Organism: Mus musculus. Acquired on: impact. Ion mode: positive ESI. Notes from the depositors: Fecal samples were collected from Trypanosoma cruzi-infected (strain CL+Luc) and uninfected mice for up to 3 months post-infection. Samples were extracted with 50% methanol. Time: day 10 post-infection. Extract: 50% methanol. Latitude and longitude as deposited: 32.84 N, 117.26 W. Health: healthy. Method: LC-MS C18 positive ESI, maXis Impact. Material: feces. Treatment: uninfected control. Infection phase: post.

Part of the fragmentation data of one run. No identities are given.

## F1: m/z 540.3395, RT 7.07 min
89.0636:2 131.0754:4 175.1379:1 361.1833:2 419.2265:2 504.3278:7 504.8334:8 505.3287:3 540.3403:100

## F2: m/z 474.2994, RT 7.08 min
131.0759:6 133.1064:7 139.0275:4 149.0998:4 151.0835:4 165.0956:15 194.1124:4 201.0115:5 246.0320:4 438.2910:26 438.7959:24 471.3474:4 474.3015:100

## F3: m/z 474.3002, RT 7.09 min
95.0892:4 135.1201:6 151.0775:7 152.0361:9 165.0935:10 173.0878:5 201.0112:4 201.1012:6 230.1208:6 438.2897:39 438.7924:20 439.2992:8 471.3479:4 474.3012:100

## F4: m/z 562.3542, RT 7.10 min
95.0910:2 117.0980:2 131.0770:3 163.1006:2 526.3375:10 526.8520:3 533.3559:4 559.3874:2 560.3389:2 562.3524:100

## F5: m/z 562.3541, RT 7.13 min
117.0956:3 131.0709:3 230.1228:2 447.2950:3 526.3414:6 526.8466:2 533.3520:2 559.3190:3 562.3523:100

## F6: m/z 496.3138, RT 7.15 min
98.9883:8 109.1092:5 116.0744:7 155.0146:8 173.1340:4 184.0767:8 313.2742:5 447.2664:4 496.3155:100

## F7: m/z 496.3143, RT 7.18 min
116.0748:3 155.0115:4 184.0776:5 467.3122:7 467.8142:3 493.2924:3 496.3136:100

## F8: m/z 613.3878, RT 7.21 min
103.0817:5 117.0968:3 131.0746:13 142.9419:3 189.1091:2 230.1222:3 259.1433:3 577.3719:20 577.8788:17 578.3778:8 610.3648:3 613.3885:100

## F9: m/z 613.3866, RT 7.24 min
117.0973:4 131.0754:10 142.9426:4 175.1357:2 189.1134:3 230.1160:2 333.1600:2 441.3406:2 577.3754:21 577.8739:9 578.3747:2 613.3854:100

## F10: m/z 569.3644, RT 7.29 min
115.0815:1 117.0960:3 131.0752:2 142.9432:3 151.0804:1 165.0945:3 175.1361:2 230.1207:1 419.2237:2 533.3517:6 533.8491:3 534.3475:2 540.3577:1 540.8611:1 569.3621:100

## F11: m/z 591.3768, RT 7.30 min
117.0953:3 131.0744:5 148.0084:2 151.0789:9 165.0914:1 175.0785:3 191.1108:2 480.3574:2 521.2999:1 555.3627:6 555.8668:4 556.3592:3 562.3760:2 562.8768:2 589.4034:2 591.3734:100

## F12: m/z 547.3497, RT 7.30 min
99.0855:2 104.1102:3 109.1096:3 117.0950:3 146.9869:2 175.1348:2 346.2814:2 375.1986:2 487.2801:9 488.2822:2 505.3216:3 506.3197:2 511.3367:6 511.8376:6 512.3497:2 518.3493:4 518.8434:1 523.3361:2 524.3326:2 545.3817:2 547.3466:100

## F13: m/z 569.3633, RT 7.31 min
103.0803:1 117.0974:2 131.0746:1 142.9428:2 157.1251:1 165.0941:4 175.1375:2 303.1430:2 313.2013:1 361.1847:1 477.2697:1 533.3500:5 533.8470:1 535.3073:1 540.3585:3 540.8647:2 567.3601:1 569.3606:100

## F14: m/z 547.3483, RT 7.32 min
86.1020:1 103.0423:1 175.1366:2 236.0770:2 433.2446:1 487.2755:4 488.2776:1 505.3221:3 506.3264:1 511.3347:4 511.8409:2 518.3273:1 518.3513:1 518.8419:2 523.3380:2 545.3777:1 547.3468:100

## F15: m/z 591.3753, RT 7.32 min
117.0932:3 131.0758:2 148.0069:2 151.0782:2 175.1363:2 289.1313:1 405.2115:1 426.2691:1 447.2937:1 463.2487:2 521.2935:1 555.3676:5 555.8636:1 556.3697:1 562.3686:3 562.8781:2 589.3353:1 589.4042:3 591.3749:100

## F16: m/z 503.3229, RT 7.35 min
131.0744:4 201.1038:4 223.1402:4 230.1192:6 259.1449:4 443.3504:3 467.3076:31 467.8113:28 468.3160:9 501.3538:12 503.3215:100

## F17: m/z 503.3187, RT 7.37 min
131.0751:10 201.0989:7 230.1184:9 443.3449:9 467.3123:50 467.8121:27 468.3130:8 501.3523:94 503.3215:100

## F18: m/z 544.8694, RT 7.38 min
104.1143:35 195.0025:31 353.3144:30 367.3203:55 487.2815:100 505.3200:56 511.3347:61 512.3302:30 518.3387:37 519.3378:30 523.3334:85 543.3646:49

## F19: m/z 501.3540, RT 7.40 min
467.3109:17 467.8094:9 468.3180:3 499.3410:7 501.3546:100

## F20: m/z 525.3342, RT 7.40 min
104.1128:22 142.9434:4 184.0767:77 185.0805:5 341.3060:8 342.3083:3 353.3079:5 489.3275:4 506.3644:5 525.3334:100

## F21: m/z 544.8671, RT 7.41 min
117.0954:73 389.2566:46 487.2825:49 505.3177:76 511.3303:66 518.3391:100 518.8406:48 524.3380:44 543.3171:41

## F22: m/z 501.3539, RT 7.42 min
467.3116:12 467.8191:7 499.3760:5 501.3546:100

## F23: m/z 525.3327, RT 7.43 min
104.1099:12 184.0766:58 185.0784:4 331.1717:3 341.3065:7 342.3095:5 353.3073:4 447.2638:4 496.3384:5 505.3027:4 506.3687:4 523.2927:3 525.3332:100

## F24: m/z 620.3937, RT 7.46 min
103.0774:2 131.0745:6 132.0759:2 165.0942:3 353.2024:3 354.2056:2 371.2083:4 584.3793:16 584.8854:10 585.3810:7 617.3917:3 620.3949:100

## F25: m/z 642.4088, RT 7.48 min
117.0950:2 131.0754:4 141.0205:2 165.0947:16 166.0990:2 175.1374:3 199.0267:2 235.1228:2 315.1938:2 469.3647:27 470.3745:3 539.2694:2 557.2918:2 606.3966:6 606.9040:3 607.4053:3 642.4079:100

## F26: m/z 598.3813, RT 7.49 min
117.0947:5 123.0477:2 131.0738:4 133.0922:2 142.9449:2 175.1386:3 403.3625:3 462.2590:2 535.3152:1 562.3726:9 562.8718:5 563.3705:2 570.3852:1 596.3521:2 598.3812:100

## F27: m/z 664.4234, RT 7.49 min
117.0929:2 131.0745:5 175.1388:6 371.2375:2 551.3014:2 628.4014:4 628.9127:4 661.4357:3 664.4215:100

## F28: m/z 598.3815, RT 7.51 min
103.0438:2 117.0956:4 131.0741:2 175.1384:2 233.1777:1 255.1560:1 361.1823:1 403.3592:2 562.3732:5 562.8718:3 563.3738:2 569.3719:2 598.3827:100

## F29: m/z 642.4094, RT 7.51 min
117.0958:6 131.0774:1 133.0903:1 165.0954:8 175.1383:3 199.0268:3 233.1767:2 333.1532:1 391.1927:1 449.2400:2 465.3756:1 469.3674:14 470.3663:4 507.2774:2 606.3964:3 606.9019:3 613.4006:3 613.9136:2 623.3575:2 642.4086:100

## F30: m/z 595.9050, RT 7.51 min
117.0956:37 131.0773:28 151.0789:18 155.0384:27 175.1336:44 233.1800:19 303.1378:19 331.2171:17 361.1796:31 477.2731:24 535.3059:36 562.3691:100 563.3772:17 569.3738:24 569.8781:23 593.3524:25 594.3564:18

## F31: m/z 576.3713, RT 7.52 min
87.0519:2 108.0903:1 117.0969:3 175.1350:3 230.1203:1 233.1776:1 375.1946:1 540.3532:8 540.8613:2 547.3618:2 576.3698:100

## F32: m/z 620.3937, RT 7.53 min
87.0503:1 99.0860:1 117.0953:3 131.0736:2 165.0956:6 166.0975:1 175.1376:4 233.1776:1 347.1685:1 353.2129:1 389.2465:1 405.2101:2 463.2503:2 521.3015:1 579.3320:1 584.3817:3 584.8887:2 585.3829:2 591.3925:3 591.8871:2 617.3957:2 620.3949:100

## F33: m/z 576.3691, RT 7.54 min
115.0792:1 117.0950:4 131.0763:1 175.1366:1 233.1863:1 317.1619:1 540.3606:5 540.8574:2 547.3615:2 549.3387:1 573.3500:1 576.3680:100

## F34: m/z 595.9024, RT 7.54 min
103.0444:38 117.0954:85 123.0468:28 131.0743:28 147.0684:30 175.1355:79 186.1232:28 193.0671:27 233.1791:47 313.2017:30 361.1811:26 371.2451:28 389.2596:33 403.3545:27 419.2234:52 525.3511:26 562.3721:100 569.3857:64 569.8777:32 592.3812:30 593.3502:30 594.3602:32

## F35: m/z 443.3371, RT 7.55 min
147.1160:4 149.1368:3 151.0813:3 161.1356:5 163.1538:4 165.0934:17 191.1119:3 443.3350:100

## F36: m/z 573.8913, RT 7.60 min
103.0418:34 117.0954:100 175.1379:77 233.1774:69 371.2323:43 375.2082:53 447.2882:53 492.2945:35 540.3600:77 547.3620:55 547.8669:42

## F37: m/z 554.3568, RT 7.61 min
117.0937:4 131.0740:3 142.9435:3 389.2552:3 447.2583:3 518.3437:3 525.3507:5 554.3557:100

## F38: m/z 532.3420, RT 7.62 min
496.3285:35 496.8324:29 497.3332:10 532.3424:100

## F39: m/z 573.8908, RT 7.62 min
89.0651:58 115.0794:31 117.0952:46 133.0922:100 175.1357:34 433.2400:40 540.3490:28 547.3602:50

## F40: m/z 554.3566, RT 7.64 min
115.0780:2 117.0579:2 331.1771:2 518.3344:2 525.3542:2 525.8536:4 551.3474:2 554.3554:100

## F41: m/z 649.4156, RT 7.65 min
131.0747:16 470.3636:3 613.4058:20 613.9066:14 614.4194:3 646.4215:4 647.4113:3 649.4160:100

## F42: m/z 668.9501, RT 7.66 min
117.0973:29 131.0754:79 147.0742:20 175.1357:28 635.4164:100 635.9273:40 636.4161:20 665.4324:40 666.4275:24 667.3876:39

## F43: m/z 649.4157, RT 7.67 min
103.0800:5 131.0741:16 279.2378:4 613.4092:19 613.9082:18 614.4141:6 614.9197:3 646.4558:3 647.4607:3 649.4163:100

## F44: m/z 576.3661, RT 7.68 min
117.0947:5 573.3862:4 574.3672:4 576.3680:100

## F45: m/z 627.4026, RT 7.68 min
103.0789:3 117.0951:6 131.0747:7 132.0783:3 165.0953:3 591.3911:15 591.8967:12 592.4066:4 627.4014:100

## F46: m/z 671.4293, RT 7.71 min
87.0490:1 99.0847:2 117.0953:4 131.0748:1 175.1349:3 187.1145:2 233.1770:2 331.2140:1 333.1532:2 455.3462:1 565.3073:1 623.3649:1 635.4203:1 635.9227:2 642.4230:2 642.9325:1 643.4305:2 671.4294:100

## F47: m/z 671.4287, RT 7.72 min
99.0859:1 103.0435:2 117.0950:3 131.0730:2 148.0082:1 157.1073:1 175.1365:4 186.1263:3 233.1774:2 255.1615:1 313.1994:2 333.1579:1 391.1947:1 449.2376:2 507.2855:2 565.3158:1 623.3484:1 635.4145:3 635.8964:1 642.4225:1 669.3951:1 671.4279:100

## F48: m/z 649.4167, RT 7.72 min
99.0880:2 103.0433:1 117.0949:3 131.0754:1 157.1075:1 175.1366:4 313.1998:1 371.2422:1 389.2532:1 405.2150:1 471.3825:1 563.3634:1 613.4049:1 613.9059:2 620.4147:3 620.9100:2 621.4041:1 637.3752:2 646.4081:1 647.4431:1 649.4159:100

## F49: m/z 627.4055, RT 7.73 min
99.0854:1 108.0893:1 117.0954:2 131.0747:2 157.1257:1 175.1364:4 361.1845:1 389.2547:1 419.2296:2 477.2805:1 591.3959:2 591.8995:1 594.3582:1 598.3995:2 598.8868:1 625.3763:1 627.4050:100

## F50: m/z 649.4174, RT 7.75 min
103.0418:2 117.0961:4 131.0748:2 157.1153:1 175.1352:4 186.1286:2 233.1773:1 313.2027:1 347.1710:2 389.2543:2 405.2096:2 447.2971:1 463.2530:2 471.3811:5 521.3003:2 579.3323:2 620.4124:3 620.9127:2 621.4067:1 637.3712:2 647.4171:3 649.4152:100

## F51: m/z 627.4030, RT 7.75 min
87.0469:1 99.0840:1 103.0443:1 117.0954:3 131.0749:1 157.1088:1 175.1379:2 205.1123:1 233.1765:1 255.1549:1 313.2026:1 361.1851:1 362.1897:1 389.2507:1 477.2692:1 535.3093:1 591.3936:1 593.3348:1 598.3981:2 598.9000:1 627.4024:100

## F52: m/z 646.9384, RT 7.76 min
99.0851:21 103.0447:41 117.0967:54 131.0734:17 157.1230:18 175.1365:21 233.1770:34 347.1705:44 371.2295:17 389.2537:26 405.2075:19 447.2921:17 469.3692:30 471.3813:100 472.3786:19 613.4144:18 620.4122:33 620.9205:28 637.3818:26 643.4272:73 643.9293:43 645.3830:19

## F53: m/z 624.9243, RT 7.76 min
103.0448:22 108.0902:19 117.0958:65 165.0939:21 175.1377:30 233.1785:20 255.1563:13 303.1432:14 313.1986:20 361.1883:17 389.2534:23 419.2258:14 535.3046:15 540.0062:15 593.3528:19 598.3995:40 598.9049:25 621.4134:34 621.9080:15 622.0308:100 623.0451:15 623.3777:17

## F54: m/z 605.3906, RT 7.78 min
97.0707:1 99.0851:1 103.0434:3 113.0280:1 117.0960:3 131.0757:1 165.0947:17 166.1005:1 175.1380:3 233.1805:1 313.2049:1 317.1577:1 375.2010:1 389.2529:1 471.3481:1 491.2838:1 549.3273:1 576.3886:2 576.8846:3 602.3757:1 603.4062:2 605.3899:100

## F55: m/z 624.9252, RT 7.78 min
103.0435:30 117.0951:35 157.1052:14 157.1245:15 175.1356:61 233.1817:23 245.1029:13 313.2002:13 361.1834:19 371.2432:13 401.2112:13 417.2071:12 419.2261:33 477.2664:29 535.3022:22 591.9024:15 593.3497:22 598.4037:18 598.9122:14 621.4185:31 622.0245:100 622.4078:24

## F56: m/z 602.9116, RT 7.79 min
99.0857:22 101.0996:18 103.0426:29 117.0956:65 157.1274:23 165.0945:100 175.1364:65 233.1800:23 331.2174:21 375.2000:34 433.2409:27 434.2524:20 447.2958:31 471.3533:21 491.2831:37 549.3245:40 576.3880:40 576.8818:35 601.3479:27 601.3993:21

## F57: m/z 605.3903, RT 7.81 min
81.0375:1 103.0443:3 108.0887:1 115.0793:1 117.0967:3 165.0955:10 233.1794:2 313.1997:1 375.1996:1 389.2635:1 431.3877:2 471.3462:1 491.2931:1 547.6922:1 549.3290:2 569.3798:2 569.8760:1 576.3929:2 602.0556:2 602.3798:2 603.4089:3 605.3914:100

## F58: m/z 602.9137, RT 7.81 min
115.0793:20 117.0942:51 165.0946:100 175.1354:20 233.1758:27 375.2017:40 433.2445:28 491.2876:25 549.3277:30 576.3776:35 576.8865:30

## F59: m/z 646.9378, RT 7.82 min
117.0944:42 131.0773:41 175.1377:56 405.2074:31 471.3835:100 472.3864:62 613.3622:34 620.9151:60 643.4186:100 644.4437:31

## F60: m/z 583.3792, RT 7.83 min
117.0959:2 175.1317:2 389.2158:4 547.8652:2 554.3762:4 554.8824:3 583.3771:100

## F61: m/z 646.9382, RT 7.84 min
131.0740:52 165.0930:86 175.1405:80 471.3775:100 521.2932:37 620.4133:39 643.4313:72 645.4001:80

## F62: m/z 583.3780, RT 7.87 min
117.0932:3 142.9447:2 175.1357:2 313.1669:2 389.2197:3 447.2572:2 505.3083:2 554.3737:3 554.8802:3 583.3768:100

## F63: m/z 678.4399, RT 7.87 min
117.0939:5 131.0746:10 175.1361:5 193.1196:4 291.2161:4 642.4320:11 642.9262:13 643.4332:6 678.4369:100
